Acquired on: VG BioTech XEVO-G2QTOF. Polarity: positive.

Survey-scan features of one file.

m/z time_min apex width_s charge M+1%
211.060 3.28 9.3e2 2 - -
631.696 3.28 8.5e2 3 1 50
425.138 3.28 8.0e2 3 - -
843.272 3.28 5.9e2 2 1 38
115.038 3.28 1.1e3 2 - -
182.082 3.28 6.1e2 0 - -
535.189 3.28 7.4e2 1 - -
457.073 3.28 7.0e2 2 - -
421.189 3.28 2.1e3 4 - -
253.105 3.28 7.5e2 1 - -
632.190 3.28 7.2e2 1 - -
449.227 3.28 7.0e2 1 - -
425.145 3.28 6.6e2 1 - -
404.163 3.28 6.5e2 1 - -
615.224 3.28 6.4e2 3 2 61
1027.427 3.28 5.9e2 1 - -
625.278 3.29 7.1e2 1 - -
456.071 3.29 1.5e3 4 - -
697.252 3.29 8.3e2 1 - -
457.153 3.29 7.8e2 1 - -
273.175 3.29 8.0e2 1 - -
589.188 3.29 6.3e2 1 - -
1040.412 3.30 1.9e3 2 - -
443.112 3.30 6.2e2 1 - -
427.131 3.30 8.8e2 1 - -
757.213 3.30 7.0e2 3 1 34
859.221 3.30 6.2e2 2 1 29
182.081 3.30 1.6e3 2 - -
1028.460 3.30 1.5e3 2 - -
474.257 3.30 7.2e2 2 - -
473.246 3.30 1.6e3 3 - -
1028.450 3.30 1.3e3 3 - -
206.081 3.30 1.1e3 3 - -
1041.401 3.30 6.9e2 2 - -
1041.417 3.31 1.0e3 1 - -
302.124 3.31 1.4e3 3 1 24
1041.428 3.31 7.6e2 2 - -
140.070 3.31 7.1e2 2 - -
1029.458 3.31 9.5e2 2 1 45
1043.420 3.31 9.4e2 1 - -
220.059 3.31 6.5e2 2 - -
470.229 3.32 9.3e2 2 - -
668.246 3.32 6.0e2 2 - -
127.041 3.32 5.9e2 1 - -
620.252 3.32 1.8e3 3 - -
609.293 3.32 1.5e3 3 - -
273.180 3.32 1.4e3 3 - -
642.284 3.32 1.8e3 1 - -
639.264 3.32 1.8e3 3 - -
261.088 3.32 6.8e2 1 - -
1040.428 3.32 6.7e2 1 - -
610.282 3.32 6.2e2 1 - -
191.105 3.32 6.1e2 3 - -
621.252 3.32 6.0e2 2 - -
209.116 3.33 1.1e3 4 - -
373.066 3.33 1.1e3 3 - -
438.191 3.33 6.4e2 2 - -
627.303 3.33 1.1e3 3 - -
261.087 3.34 7.3e2 3 - -
481.181 3.34 8.9e2 2 - -
656.274 3.34 6.3e2 2 - -
178.056 3.34 7.7e2 2 1 18
207.065 3.34 8.3e2 3 - -
227.128 3.35 1.5e3 3 - -
638.245 3.35 6.8e2 1 - -
609.293 3.35 8.3e2 2 - -
207.062 3.35 7.2e2 1 - -
158.960 3.35 1.0e3 4 - -
481.174 3.35 7.6e2 1 - -
137.059 3.36 1.3e3 2 - -
638.259 3.36 7.9e2 1 - -
623.263 3.36 6.6e2 1 - -
422.236 3.36 1.7e3 2 1 29
1026.434 3.37 8.7e2 1 - -
176.150 3.37 1.1e3 2 - -
1026.466 3.37 5.8e2 1 - -
133.100 3.38 1.1e3 3 1 18
1013.502 3.38 9.8e2 1 - -
289.082 3.38 7.3e2 2 - -
1012.452 3.38 1.1e3 1 - -
588.258 3.38 7.2e2 1 1 45
1013.490 3.38 1.4e3 2 - -
627.287 3.38 1.3e3 1 - -
1142.512 3.38 7.1e2 1 - -
519.242 3.39 8.2e2 2 - -
1026.423 3.39 6.7e2 1 - -
147.117 3.39 6.3e2 1 - -
1012.489 3.39 2.1e3 3 - -
642.296 3.39 1.0e3 1 - -
404.188 3.39 9.1e2 2 - -
978.355 3.39 7.8e2 1 - -
167.142 3.40 1.8e3 3 1 19
355.103 3.40 8.6e2 2 - -
171.100 3.40 6.9e2 1 - -
978.377 3.40 1.6e3 2 1 41
1012.512 3.40 9.0e2 1 - -
427.172 3.40 1.4e3 3 - -
371.204 3.40 7.0e2 2 - -
393.060 3.40 6.0e2 1 - -
151.111 3.40 1.4e3 2 1 16
353.088 3.40 6.8e2 1 1 25
609.275 3.41 6.4e2 1 - -
434.278 3.41 8.5e2 2 - -
609.299 3.41 7.3e2 1 - -
438.191 3.41 6.7e2 1 - -
179.033 3.42 1.0e3 3 - -
371.203 3.42 5.9e2 1 - -
197.114 3.42 7.7e2 1 - -
422.206 3.42 1.1e3 1 - -
438.201 3.42 7.5e2 1 - -
626.288 3.43 1.9e3 1 - -
185.080 3.43 6.0e2 2 - -
438.205 3.43 8.5e2 1 - -
641.279 3.43 6.5e2 2 - -
609.288 3.43 1.0e3 1 - -
643.292 3.43 7.1e2 1 - -
656.269 3.43 7.1e2 3 - -
622.271 3.44 1.8e3 2 1 30
640.278 3.44 1.4e3 3 - -
588.286 3.44 6.7e2 1 - -
195.062 3.44 8.1e2 2 - -
151.075 3.45 1.8e3 3 - -
195.068 3.45 6.7e2 2 - -
201.167 3.45 6.6e2 1 - -
508.187 3.45 6.1e2 1 - -
608.292 3.45 7.7e2 1 - -
791.218 3.45 7.3e2 1 - -
643.283 3.45 6.9e2 1 - -
201.163 3.46 1.1e3 4 1 23
451.146 3.46 7.9e2 1 1 22
607.258 3.46 7.1e2 1 - -
427.156 3.46 6.0e2 2 - -
451.158 3.46 8.5e2 1 - -
791.205 3.46 7.4e2 2 - -
388.205 3.46 1.7e3 3 - -
643.292 3.46 7.7e2 1 - -
508.181 3.47 1.4e3 2 - -
240.159 3.47 1.3e3 4 1 12
430.229 3.47 9.7e2 2 - -
151.147 3.47 7.4e2 3 - -
295.103 3.47 5.9e2 2 - -
219.174 3.47 1.0e3 3 - -
451.154 3.47 7.2e2 2 - -
165.127 3.47 1.5e3 3 - -
488.276 3.47 1.3e3 3 - -
147.116 3.47 1.1e3 4 - -
624.299 3.47 8.7e2 1 - -
190.130 3.47 8.6e2 3 - -
607.265 3.47 6.7e2 1 - -
179.142 3.48 1.3e3 3 - -
123.079 3.48 1.2e3 3 - -
210.112 3.48 7.8e2 1 - -
119.085 3.48 9.5e2 3 - -
95.085 3.48 1.3e3 2 - -
421.143 3.48 1.1e3 1 - -
329.105 3.48 1.5e3 3 - -
113.059 3.48 1.2e3 3 - -
426.161 3.48 8.7e2 2 - -
421.148 3.48 7.5e2 2 - -
150.099 3.48 6.6e2 3 - -
227.162 3.49 1.0e3 2 - -
624.287 3.49 1.1e3 1 - -
197.115 3.49 6.7e2 1 - -
400.215 3.49 6.7e2 2 - -
369.196 3.50 1.1e3 1 - -
624.273 3.50 6.0e2 1 - -
233.087 3.50 6.4e2 1 - -
389.215 3.50 6.3e2 1 - -
489.289 3.50 8.5e2 3 - -
508.173 3.50 6.5e2 1 - -
227.169 3.50 6.9e2 1 - -
422.109 3.51 7.5e2 3 - -
488.267 3.51 5.9e2 1 - -
606.280 3.51 7.0e2 2 - -
137.095 3.51 6.6e2 2 - -
642.293 3.51 6.5e2 1 - -
499.194 3.51 6.0e2 2 - -
227.164 3.51 6.1e2 1 - -
750.325 3.52 7.0e2 1 1 54
520.184 3.52 9.5e2 2 - -
640.282 3.52 1.3e3 2 - -
147.044 3.52 1.6e3 3 - -
237.186 3.52 6.7e2 1 - -
606.270 3.52 8.2e2 3 - -
520.173 3.52 6.4e2 1 1 34
477.190 3.53 7.2e2 2 - -
219.172 3.53 6.8e2 1 - -
179.106 3.53 6.2e2 3 - -
209.151 3.53 7.0e2 2 - -
625.287 3.54 7.2e2 1 - -
359.182 3.54 1.1e3 1 1 17
293.101 3.54 5.9e2 1 - -
173.131 3.54 8.0e2 1 - -
590.277 3.55 5.9e2 2 - -
624.285 3.55 1.9e3 3 - -
198.120 3.55 1.3e3 3 - -
507.201 3.55 8.7e2 3 1 45
606.278 3.55 7.1e2 2 - -
191.143 3.56 1.4e3 3 - -
173.132 3.56 8.2e2 2 - -
